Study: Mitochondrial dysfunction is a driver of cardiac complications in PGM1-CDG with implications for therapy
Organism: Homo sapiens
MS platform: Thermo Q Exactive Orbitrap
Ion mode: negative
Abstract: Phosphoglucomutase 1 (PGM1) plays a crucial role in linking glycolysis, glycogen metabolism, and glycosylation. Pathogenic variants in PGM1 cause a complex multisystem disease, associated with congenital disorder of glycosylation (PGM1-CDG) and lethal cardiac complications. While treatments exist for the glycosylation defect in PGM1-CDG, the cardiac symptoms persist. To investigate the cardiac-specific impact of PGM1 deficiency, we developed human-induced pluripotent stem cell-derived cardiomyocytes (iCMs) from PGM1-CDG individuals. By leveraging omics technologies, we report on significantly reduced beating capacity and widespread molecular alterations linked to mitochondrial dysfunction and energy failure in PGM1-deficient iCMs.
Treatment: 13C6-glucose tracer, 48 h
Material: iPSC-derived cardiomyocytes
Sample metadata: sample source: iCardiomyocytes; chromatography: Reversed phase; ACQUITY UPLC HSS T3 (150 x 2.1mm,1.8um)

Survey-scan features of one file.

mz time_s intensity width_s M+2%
402.037 87 6.1e5 3 -
403.083 87 5.6e5 3 -
295.052 88 1.6e6 3 -
238.031 88 1.5e6 3 -
321.080 88 1.5e6 3 -
320.033 88 1.2e6 3 -
336.007 88 5.8e5 3 -
391.071 88 4.6e5 3 -
156.028 88 9.3e6 3 -
213.049 88 7.9e6 3 -
104.035 88 4.4e6 2 -
225.062 88 4.0e6 3 -
186.038 88 2.6e6 4 -
161.046 88 2.4e6 3 -
309.068 88 1.2e6 4 -
172.002 88 8.3e5 3 -
125.025 88 4.5e5 4 -
228.060 89 3.7e6 3 -
171.039 89 2.1e6 2 -
201.049 89 1.8e6 3 -
243.042 89 1.6e6 5 8
324.078 89 1.0e6 3 -
310.063 89 7.9e5 3 -
229.023 89 6.8e5 3 -
244.034 89 4.7e5 3 -
311.109 89 1.4e7 3 -
284.098 89 1.3e7 3 -
227.065 89 7.7e6 6 -
74.025 89 6.8e6 4 -
268.104 89 6.4e6 6 2
127.051 89 6.2e6 2 -
242.076 89 5.1e6 3 -
285.081 89 4.7e6 2 -
258.070 89 3.7e6 2 -
453.133 89 1.2e6 3 -
185.054 89 1.1e6 3 -
381.100 89 1.0e6 3 -
301.055 89 8.9e5 2 -
260.998 89 8.8e5 4 -
231.060 89 8.7e5 3 -
334.125 89 8.6e5 4 -
258.050 89 7.2e5 3 -
426.122 89 6.4e5 3 -
331.127 89 4.9e5 3 -
274.045 89 4.7e5 3 -
299.097 90 1.4e7 3 -
104.035 90 1.3e7 3 -
113.036 90 7.3e6 3 -
272.086 90 5.5e6 4 -
316.116 90 4.2e6 4 -
114.020 90 4.1e6 4 -
315.071 90 2.3e6 3 8
467.149 90 2.1e6 3 -
388.149 90 1.4e6 3 -
243.039 90 1.0e6 7 13
242.080 90 1.0e6 5 -
111.020 90 7.9e5 5 -
288.060 90 7.3e5 5 -
395.116 90 7.1e5 4 -
95.025 90 7.0e5 5 -
215.065 90 6.8e5 6 -
263.099 90 6.7e5 3 -
440.138 90 5.6e5 3 -
132.043 90 5.4e5 4 -
361.137 90 5.0e5 3 -
410.127 90 4.6e5 2 -
146.065 90 1.4e7 4 -
118.051 90 9.9e6 2 -
214.049 90 7.3e6 4 -
128.035 90 7.0e6 4 -
291.131 90 6.4e6 3 -
154.062 90 4.4e6 8 -
402.164 90 3.7e6 3 -
329.086 90 3.2e6 3 6
277.115 90 3.1e6 3 -
256.091 90 3.0e6 3 -
170.044 90 2.8e6 6 -
481.164 90 2.5e6 3 -
146.059 90 1.8e6 4 -
483.123 90 9.3e5 3 -
125.036 90 6.8e5 4 -
382.099 90 6.5e5 3 -
101.072 90 5.1e5 3 -
109.041 90 5.0e5 3 -
250.104 90 4.5e5 3 -
145.065 91 1.7e6 3 -
145.059 91 9.7e5 5 -
497.138 91 9.0e5 3 -
276.063 91 6.7e5 3 -
199.070 91 5.7e5 3 -
494.118 91 4.7e5 3 -
127.051 92 1.1e7 3 -
286.102 92 4.2e6 3 -
310.114 92 4.0e6 5 -
327.140 92 2.5e6 3 -
124.007 92 1.8e6 3 -
302.076 92 8.6e5 3 -
286.114 92 7.7e5 4 -
108.013 92 7.6e5 3 -
264.120 92 6.5e5 3 -
245.075 92 5.8e5 5 -
229.081 92 5.1e5 3 -
312.130 92 4.9e5 3 -
288.076 92 4.8e5 3 -
276.120 92 4.7e5 3 -
385.146 92 4.7e5 3 -
88.041 92 1.5e7 3 -
300.130 92 4.9e6 3 -
181.072 92 4.2e6 3 -
200.054 92 1.6e6 3 -
212.054 92 1.3e6 5 -
270.119 92 1.1e6 3 -
259.091 92 7.6e5 2 -
271.091 92 6.7e5 3 -
358.135 92 4.7e5 3 -
141.017 93 1.3e7 6 -
116.047 93 8.5e5 3 -
113.025 93 4.7e5 17 -
164.039 93 8.8e5 3 -
114.056 95 1.2e7 2 -
130.062 95 6.1e5 3 -
262.000 95 5.6e5 9 -
265.000 95 5.6e5 23 -
116.929 96 1.0e7 2 -
294.119 96 6.8e6 3 -
196.059 96 2.2e6 3 -
249.978 96 1.2e6 10 -
291.016 96 1.0e6 3 -
282.107 96 7.4e5 3 -
290.018 96 6.5e5 3 -
151.061 96 5.4e5 6 -
268.091 96 4.8e5 3 -
160.936 96 4.5e5 3 -
250.984 97 7.7e5 6 -
271.067 98 4.6e5 12 -
220.119 98 4.4e5 9 -
88.041 100 9.7e6 2 -
115.921 100 8.8e6 6 -
221.060 100 6.7e6 9 4
215.033 100 9.2e5 12 -
480.102 100 5.8e5 6 -
494.118 100 5.3e5 5 -
311.109 101 6.4e6 7 -
254.088 101 4.4e6 9 -
239.017 101 4.1e6 8 10
291.131 101 2.7e6 5 -
402.165 101 1.9e6 5 -
388.149 101 8.4e5 6 -
127.051 101 7.7e6 5 -
214.049 101 6.5e6 6 -
277.115 101 1.6e6 6 -
327.140 101 9.2e5 6 -
116.929 102 1.6e7 2 -
88.041 102 1.2e7 7 -
130.944 102 8.2e6 2 -
300.130 102 1.2e6 6 -
182.987 102 5.3e5 6 -
200.997 102 5.3e5 6 -
244.987 102 5.3e5 7 -
278.981 102 4.5e5 6 -
313.125 102 4.4e5 7 -
158.939 103 2.3e6 24 -
119.035 104 4.3e6 57 -
160.936 104 1.4e6 11 -
159.939 104 5.8e5 12 -
130.944 104 1.2e7 6 3
100.934 104 6.1e6 6 -
116.921 104 3.3e6 6 13
99.926 104 2.3e6 8 -
131.944 104 1.4e6 7 -
117.919 104 7.9e5 7 -
101.934 104 7.0e5 6 -
128.950 104 6.5e5 6 -
116.072 105 1.5e7 3 -
132.924 105 3.9e6 6 -
296.135 105 9.5e5 8 -
243.062 105 5.6e5 6 -
134.047 105 5.0e5 22 -
174.114 105 4.5e5 15 -
116.072 106 1.5e7 9 -
158.119 106 2.8e6 13 -
174.934 106 5.1e5 16 -
151.026 107 9.0e5 5 -
118.051 107 8.8e6 4 -
198.075 107 5.7e5 14 -
114.056 110 1.1e7 6 -
140.012 110 5.8e6 6 -
141.017 111 1.3e7 2 -
116.929 111 8.7e6 4 -
99.009 111 4.7e5 110 -
119.035 111 3.9e6 4 -
121.030 111 2.8e6 105 -
122.025 111 1.8e6 152 -
94.030 111 1.3e6 167 -
156.991 112 1.4e6 44 -
115.921 113 7.8e6 7 -
116.929 113 6.8e6 2 -
293.031 113 7.7e5 10 -
141.017 114 1.3e7 13 -
140.012 114 1.1e7 9 -
